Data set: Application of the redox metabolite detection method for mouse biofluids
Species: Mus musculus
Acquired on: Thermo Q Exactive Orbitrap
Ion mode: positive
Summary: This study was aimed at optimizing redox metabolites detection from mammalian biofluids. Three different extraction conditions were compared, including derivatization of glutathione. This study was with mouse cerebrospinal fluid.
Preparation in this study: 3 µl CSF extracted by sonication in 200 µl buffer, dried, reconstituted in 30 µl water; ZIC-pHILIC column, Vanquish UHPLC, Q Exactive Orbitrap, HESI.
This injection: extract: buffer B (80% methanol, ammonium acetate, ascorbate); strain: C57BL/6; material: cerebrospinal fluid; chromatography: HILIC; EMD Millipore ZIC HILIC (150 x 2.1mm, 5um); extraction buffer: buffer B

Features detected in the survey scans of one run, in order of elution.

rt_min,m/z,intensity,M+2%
20.58,450.803,2.0e4,-
20.58,382.796,1.8e4,-
20.61,298.813,4.7e4,-
20.61,338.805,3.4e4,-
20.61,324.830,2.1e4,-
20.61,172.919,1.7e4,-
20.61,204.916,1.5e4,-
20.63,78.956,7.5e4,-
20.63,316.815,2.8e4,-
20.63,510.741,2.5e4,-
20.63,238.891,2.3e4,-
20.63,181.122,2.2e4,-
20.63,171.145,1.5e4,-
20.66,216.868,5.0e4,-
20.66,340.833,3.7e4,-
20.66,404.777,3.5e4,-
20.66,356.807,2.8e4,-
20.66,194.877,2.8e4,-
20.66,226.097,1.9e4,-
20.66,300.811,1.7e4,-
20.68,234.869,6.1e4,-
20.68,178.873,5.6e4,-
20.68,156.945,4.9e4,-
20.68,300.841,4.2e4,-
20.68,366.821,2.5e4,-
20.68,316.869,2.2e4,-
20.68,84.044,1.8e4,-
20.68,221.138,1.7e4,-
20.71,139.018,4.8e4,-
20.71,218.891,3.1e4,-
20.71,202.892,2.2e4,-
20.71,184.133,2.0e4,-
20.73,151.075,1.7e4,-
20.73,208.181,1.7e4,-
20.76,251.047,2.0e4,-
20.76,168.158,1.4e4,-
20.78,278.269,2.7e4,-
20.81,158.081,1.5e4,-
20.84,139.018,5.5e4,-
20.84,214.180,2.3e4,-
20.84,125.038,1.9e4,-
20.84,113.071,1.8e4,-
20.86,154.134,2.3e4,-
20.89,154.123,1.8e4,-
